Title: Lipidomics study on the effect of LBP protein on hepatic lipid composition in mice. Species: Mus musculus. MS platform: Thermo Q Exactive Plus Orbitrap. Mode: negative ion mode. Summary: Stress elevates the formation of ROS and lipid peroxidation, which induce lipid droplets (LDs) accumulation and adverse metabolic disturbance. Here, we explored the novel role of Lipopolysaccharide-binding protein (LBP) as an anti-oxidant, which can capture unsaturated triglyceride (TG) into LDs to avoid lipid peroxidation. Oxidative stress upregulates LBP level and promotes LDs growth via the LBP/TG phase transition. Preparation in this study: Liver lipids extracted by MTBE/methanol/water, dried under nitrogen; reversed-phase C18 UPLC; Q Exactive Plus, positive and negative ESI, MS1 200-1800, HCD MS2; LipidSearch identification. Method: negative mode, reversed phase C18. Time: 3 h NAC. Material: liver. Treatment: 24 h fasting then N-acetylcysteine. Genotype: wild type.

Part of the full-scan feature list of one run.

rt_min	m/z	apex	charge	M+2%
13.85	1278.220	2.4e5	1	-
13.85	708.613	2.0e5	-	-
13.85	843.686	1.2e5	-	-
13.85	306.919	1.1e5	-	-
13.85	223.134	9.9e4	-	-
13.85	830.497	7.8e4	-	-
13.85	749.652	7.2e4	-	-
13.85	325.217	6.8e4	-	-
13.85	287.223	6.1e4	-	-
13.85	338.197	5.9e4	-	-
13.87	724.648	4.0e5	1	17
13.87	938.692	3.0e5	-	-
13.87	277.144	7.1e4	-	-
13.89	710.631	3.1e5	-	-
13.89	301.223	1.7e5	-	-
13.89	243.196	9.1e4	-	-
13.89	1187.749	9.0e4	-	-
13.89	734.632	7.5e4	-	-
13.89	806.498	6.7e4	-	-
13.92	890.686	5.6e5	1	16
13.92	876.727	1.3e5	-	-
13.92	808.614	1.1e5	-	-
13.92	958.674	7.2e4	-	-
13.94	1046.774	3.4e5	1	-
13.94	786.639	2.5e5	1	-
13.96	858.678	9.0e4	-	-
13.98	1004.770	5.2e5	1	23
13.98	682.592	2.2e5	-	-
13.98	555.479	1.8e5	1	-
13.98	916.703	1.8e5	1	-
13.98	656.576	1.0e5	1	-
13.98	377.273	6.4e4	-	-
13.98	1072.757	6.1e4	-	-
13.98	805.624	5.9e4	-	-
14.01	713.575	9.5e5	1	9
14.01	712.579	2.2e5	-	-
14.01	659.540	2.2e5	1	32
14.01	294.179	1.7e5	-	-
14.01	236.105	1.6e5	-	-
14.01	723.489	1.0e5	1	-
14.01	266.151	1.0e5	-	-
14.01	669.569	8.7e4	-	-
14.01	664.626	7.8e4	1	-
14.01	361.163	7.7e4	-	-
14.01	836.654	7.6e4	1	-
14.01	362.941	6.7e4	-	-
14.01	781.563	6.5e4	-	-
14.01	220.146	6.0e4	-	-
14.01	801.443	5.9e4	-	-
14.01	686.560	5.8e4	-	-
14.03	779.599	3.9e5	1	15
14.03	1085.780	1.3e5	1	34
14.03	1023.699	1.2e5	1	-
14.03	742.539	8.2e4	-	-
14.03	884.739	6.5e4	-	-
14.06	955.711	2.5e5	1	18
14.06	1030.786	1.9e5	1	25
14.06	877.696	6.4e4	-	-
14.08	806.593	9.0e4	-	-
14.10	776.640	9.5e4	1	-
14.10	822.629	9.4e4	1	-
14.13	708.652	7.7e5	1	11
14.13	725.642	1.3e5	-	-
14.13	215.022	6.1e4	-	-
14.15	1012.775	1.4e5	1	-
14.15	669.617	1.1e5	-	-
14.15	792.619	8.5e4	1	-
14.17	980.771	7.6e4	1	-
14.17	783.526	7.3e4	1	-
14.17	214.997	6.4e4	-	-
14.17	314.242	6.0e4	-	-
14.20	652.626	7.7e5	1	13
14.20	636.630	1.9e5	1	-
14.20	988.776	1.2e5	1	-
14.20	642.596	1.1e5	-	-
14.20	718.556	9.2e4	1	-
14.20	716.557	8.2e4	-	-
14.20	207.139	6.5e4	-	-
14.20	239.129	6.1e4	-	-
14.22	271.191	6.2e4	-	-
14.24	737.642	9.4e5	-	-
14.24	834.629	7.9e5	1	-
14.24	788.640	6.3e5	1	17
14.26	726.661	4.4e5	1	-
14.26	828.651	1.8e5	1	-
14.26	716.632	9.2e4	-	-
14.31	789.561	2.6e5	-	-
14.31	914.784	1.2e5	1	-
14.31	446.906	1.2e5	-	-
14.31	748.647	1.1e5	-	-
14.33	316.948	6.4e5	-	-
14.33	1334.245	5.6e5	1	82
14.33	694.301	5.1e5	-	-
14.33	301.224	4.8e5	-	-
14.33	384.935	4.5e5	-	-
14.33	452.923	4.2e5	-	-
14.33	738.661	3.9e5	1	-
14.33	736.647	3.8e5	-	-
14.33	520.910	3.4e5	-	-
14.33	1306.252	3.1e5	1	-
14.33	884.718	3.0e5	-	-
14.33	942.815	3.0e5	1	-
14.33	722.630	2.5e5	1	-
14.33	588.897	2.1e5	-	-
14.33	794.559	2.0e5	-	-
14.33	295.228	1.8e5	-	-
14.33	745.647	1.5e5	-	-
14.33	707.612	1.4e5	-	-
14.33	310.931	1.4e5	-	-
14.33	719.638	1.4e5	-	-
14.33	242.943	1.3e5	-	-
14.33	229.025	1.3e5	-	-
14.33	341.270	9.3e4	-	-
14.33	227.092	7.6e4	-	-
14.36	694.969	5.0e5	-	-
14.36	728.555	4.5e5	1	99
14.36	806.623	4.2e5	1	-
14.36	776.541	3.8e5	1	-
14.36	724.644	2.3e5	1	-
14.36	732.663	2.1e5	-	-
14.36	303.233	2.0e5	-	-
14.36	793.555	2.0e5	-	-
14.36	656.886	1.7e5	-	-
14.36	780.670	1.4e5	-	-
14.36	374.907	1.3e5	-	-
14.36	832.513	1.2e5	-	-
14.36	1463.959	9.3e4	-	-
14.36	202.154	8.9e4	-	-
14.36	221.118	8.7e4	-	-
14.40	857.673	1.4e5	-	-
14.42	1037.782	1.2e5	1	-
14.42	491.359	9.8e4	-	-
14.45	988.775	2.0e5	1	-
14.45	710.625	7.6e4	-	-
14.45	831.661	6.3e4	-	-
14.45	845.676	5.9e4	-	-
14.47	698.613	2.3e5	1	-
14.47	812.538	6.5e4	-	-
14.49	1056.804	1.1e5	1	37
14.52	985.824	7.7e4	1	-
14.54	794.622	9.3e5	1	16
14.54	248.961	6.0e5	-	-
14.54	316.948	5.4e5	1	-
14.54	793.614	2.7e5	-	-
14.54	367.906	2.7e5	1	-
14.54	361.163	2.2e5	1	-
14.54	378.918	1.8e5	-	-
14.54	435.894	1.3e5	-	-
14.54	306.919	1.2e5	-	-
14.54	1151.811	1.1e5	1	-
14.54	503.882	1.0e5	-	-
14.54	310.931	9.5e4	-	-
14.54	238.931	8.9e4	-	-
14.54	396.891	8.4e4	-	-
14.54	514.893	8.4e4	-	-
14.54	442.894	8.1e4	-	-
14.54	374.907	8.0e4	-	-
14.54	429.151	7.9e4	-	-
14.54	468.897	7.5e4	-	-
14.54	362.941	7.2e4	-	-
14.54	378.153	7.2e4	-	-
14.56	876.708	9.9e4	1	-
14.56	536.885	6.0e4	-	-
14.59	722.668	6.6e5	1	13
14.59	294.951	9.9e4	-	-
14.59	243.953	5.8e4	-	-
14.61	822.629	7.6e5	1	-
14.61	776.639	6.4e5	1	-
14.63	810.629	7.9e5	1	22
14.63	1419.934	1.8e5	1	-
14.63	750.662	8.7e4	-	-
14.63	900.694	6.2e4	-	-
14.66	764.639	8.9e5	1	12
14.66	650.646	4.6e5	1	-
14.66	735.663	4.5e5	1	-
14.66	730.573	2.4e5	1	93
14.66	738.663	1.8e5	1	-
14.66	916.801	1.2e5	1	-
14.66	795.569	1.2e5	-	-
14.66	778.559	1.1e5	1	-
14.66	217.014	1.1e5	-	-
14.66	387.114	9.5e4	-	-
14.66	790.659	8.6e4	1	-
14.66	276.052	8.5e4	-	-
14.66	1603.908	7.2e4	1	-
14.66	944.830	6.7e4	-	-
14.68	265.148	1.1e6	1	4
14.68	1467.930	4.2e5	1	98
14.68	208.065	4.1e5	-	-
14.68	666.642	3.5e5	1	-
14.68	790.539	2.7e5	-	-
14.68	885.551	1.9e5	1	-
14.68	1535.920	1.7e5	1	44
14.68	722.973	1.2e5	-	-
14.68	742.540	9.0e4	1	-
14.68	333.135	8.3e4	-	-
14.68	724.643	8.2e4	-	-
14.68	670.592	8.0e4	1	-
14.68	683.632	7.3e4	-	-
14.68	714.508	7.2e4	1	-
14.68	311.169	6.9e4	-	-
14.68	870.548	6.7e4	1	-
14.68	309.173	6.5e4	-	-
14.68	377.273	6.5e4	-	-
14.68	328.903	6.4e4	-	-
14.68	1491.930	6.3e4	1	-
14.68	299.099	6.2e4	-	-
14.68	257.939	6.2e4	-	-
14.68	1444.936	6.1e4	-	-
14.70	740.678	2.9e5	1	-
14.70	682.592	1.6e5	1	-
14.70	839.656	1.5e5	1	-
14.70	829.627	1.0e5	-	-
14.70	350.126	6.5e4	-	-
14.73	730.649	1.8e5	1	36
14.73	757.668	1.2e5	-	-
14.75	1032.802	3.5e5	1	24
14.75	747.479	1.1e5	2	-
14.75	1653.924	8.6e4	1	58
14.77	1517.947	6.4e5	1	50
14.77	744.571	3.4e5	1	-
14.77	742.573	2.9e5	1	-
14.77	662.646	2.5e5	1	-
14.77	802.660	2.2e5	1	-
14.77	747.662	2.0e5	1	17
14.77	928.802	1.8e5	1	-
14.77	762.570	1.0e5	1	29
14.77	871.719	8.5e4	-	-
14.77	1187.749	6.9e4	-	-
14.80	776.639	9.2e5	1	14
14.80	918.718	1.7e5	1	26
14.80	820.635	8.6e4	1	-
14.80	307.036	6.7e4	-	-
14.82	1585.934	1.8e5	1	46
14.82	204.940	7.0e4	-	-
14.84	1433.950	1.4e5	1	40
14.87	985.797	1.1e5	1	-
14.89	725.611	8.8e4	-	-
14.89	1011.813	7.5e4	-	-
14.89	1369.917	7.1e4	1	31
14.91	699.595	7.5e4	-	-
14.91	314.242	5.8e4	-	-
14.93	1016.807	1.5e5	1	-
14.93	215.022	8.0e4	-	-
14.96	1520.964	2.0e5	1	52
14.96	1561.936	1.2e5	1	41
14.96	1501.993	7.5e4	-	-
14.96	1417.916	6.5e4	1	-
14.96	1588.951	6.0e4	-	-
14.98	1395.934	4.9e5	1	34
14.98	1493.946	4.6e5	1	-
14.98	1511.919	1.1e5	-	-
14.98	1039.795	9.0e4	1	-
14.98	216.006	8.3e4	-	-
14.98	261.134	8.3e4	-	-
14.98	391.871	7.1e4	-	-
15.01	1443.932	5.2e5	1	-
15.01	1186.740	7.2e4	-	-
15.01	1013.780	7.0e4	1	-
15.03	214.997	8.0e4	-	-
15.03	868.741	7.7e4	-	-
15.06	710.667	1.1e6	1	12
15.06	892.741	1.9e5	-	-
15.06	309.207	9.0e4	-	-
15.06	735.982	8.0e4	-	-
15.06	287.223	5.8e4	-	-
15.08	361.991	9.9e5	2	-
15.08	680.656	8.8e5	1	-
15.08	362.242	8.8e5	-	-
15.08	1448.177	5.7e5	1	-
15.08	362.005	3.7e5	2	-
15.08	362.256	3.3e5	-	-
15.08	1447.688	1.9e5	1	-
15.08	1485.916	1.1e5	-	-
15.08	1448.300	1.0e5	1	-
15.08	230.020	9.4e4	-	-
15.08	1547.890	8.8e4	1	-
15.08	391.225	8.2e4	-	-
15.08	1451.185	8.0e4	-	-
15.08	1542.882	7.8e4	1	-
15.08	1533.931	6.0e4	-	-
15.10	1447.748	4.6e5	1	-
15.10	831.458	1.6e5	1	-
15.10	362.743	1.6e5	-	-
15.10	311.223	1.5e5	-	-
15.10	1448.238	1.5e5	2	-
15.10	1447.628	1.0e5	-	-
15.10	209.118	7.9e4	-	-
15.15	1449.136	2.4e5	-	-
15.15	1486.926	9.0e4	-	-
15.15	293.212	6.0e4	-	-
15.17	844.740	4.0e5	1	-
15.17	257.176	8.9e4	-	-
15.17	1532.918	6.7e4	-	-
15.19	227.129	1.1e5	-	-
15.19	315.254	5.9e4	-	-
15.22	736.487	2.1e5	2	-
15.22	201.076	8.5e4	-	-
15.22	229.108	7.4e4	-	-
15.22	473.283	7.2e4	1	-
15.22	748.487	6.2e4	-	-
15.22	1186.741	6.1e4	-	-
15.24	481.332	6.2e4	-	-
15.26	1523.994	3.9e5	1	-
15.26	1435.966	2.5e5	1	47
15.26	1538.934	2.0e5	-	-
15.26	858.681	9.1e4	-	-
15.26	832.604	8.7e4	-	-
15.26	1519.964	8.7e4	1	-
15.26	856.602	7.2e4	-	-
15.33	1537.936	2.2e5	-	-
15.33	1461.977	1.3e5	1	44
15.38	1499.991	7.6e5	1	-
15.38	820.741	1.1e5	1	-
15.38	1075.820	1.1e5	-	-
15.38	1521.970	7.2e4	1	-
15.38	344.135	6.8e4	-	-
15.38	838.752	6.0e4	1	-
15.40	724.683	4.5e5	1	13
15.40	1397.950	3.0e5	1	-
15.40	1526.005	1.6e5	1	30
15.40	694.672	8.2e4	-	-
15.40	239.129	6.2e4	-	-
15.47	1013.829	3.4e5	1	-
15.47	1451.197	1.5e5	-	-
15.49	737.494	3.7e5	2	-
15.49	362.494	3.4e5	2	-
15.49	362.745	2.9e5	-	-
15.49	216.997	2.0e5	-	-
15.49	1449.763	2.0e5	1	-
15.49	846.756	1.8e5	-	-
15.49	362.509	1.3e5	2	-
15.49	362.760	1.1e5	2	-
15.49	805.624	9.0e4	-	-
15.49	877.662	8.0e4	-	-
15.49	1449.703	7.3e4	2	-
15.49	736.682	6.5e4	-	-
15.52	1450.810	8.8e4	-	-
15.52	267.196	7.5e4	-	-
15.52	1475.777	5.9e4	-	-
15.52	369.264	5.8e4	-	-
15.54	368.998	1.3e5	2	-
15.54	369.249	1.2e5	-	-
15.54	1451.154	8.7e4	-	-
15.54	1487.929	8.1e4	-	-
15.57	1549.903	6.2e4	1	-
15.59	301.224	1.4e5	-	-
15.64	820.741	3.5e5	1	-
15.64	1502.005	3.4e5	1	-
15.64	806.626	6.7e4	-	-
15.66	846.756	2.7e5	1	16
15.66	1539.948	1.6e5	1	-
15.66	1437.977	1.4e5	1	-
15.66	1411.968	6.0e4	1	-
15.68	1463.998	3.0e5	1	-
15.68	257.939	6.0e4	-	-
15.71	1565.964	7.6e4	1	-
15.75	1077.835	8.9e4	1	-
15.77	1051.820	1.8e5	1	-
15.80	491.359	1.1e5	-	-
15.82	725.494	2.9e5	2	-
15.82	1103.852	2.2e5	1	-
15.82	1542.968	8.3e4	-	-
15.82	216.006	8.0e4	-	-
15.82	712.487	6.2e4	2	-
15.84	1399.965	3.7e5	1	-
15.84	363.249	8.1e4	-	-
15.87	301.218	8.8e4	-	-
15.89	822.756	1.7e5	1	-
15.91	848.772	2.1e5	1	18
15.91	739.004	1.2e5	-	-
15.94	1504.025	5.8e5	1	40
15.94	890.783	2.0e5	1	-
15.94	1541.962	1.0e5	-	-
15.96	1041.859	2.4e5	1	-
15.96	1189.870	7.1e4	2	-
15.96	1176.859	5.8e4	2	-
15.98	1466.012	1.6e5	1	45
15.98	1119.905	8.1e4	1	-
16.01	1439.997	9.0e4	-	-
16.08	1441.002	7.0e4	-	-
16.10	848.772	3.3e5	1	-
16.13	874.787	9.4e4	-	-
16.13	1105.867	9.1e4	1	-
16.15	1401.980	9.1e5	1	-
16.15	1079.850	4.3e5	1	-
16.17	1456.020	3.8e5	-	-
16.19	1482.033	1.9e5	-	-
16.19	1507.043	7.9e4	1	-
16.24	233.930	1.1e5	-	-
16.26	723.479	6.1e5	2	-
16.26	232.931	4.6e5	1	-
16.26	390.870	4.5e5	1	6
16.26	738.504	3.9e5	2	-
16.26	713.495	3.3e5	2	-
16.26	362.875	3.1e5	1	7
16.26	229.937	2.5e5	-	-
16.26	737.495	2.1e5	2	-
16.26	1165.364	1.5e5	2	-
16.26	700.487	1.3e5	2	-
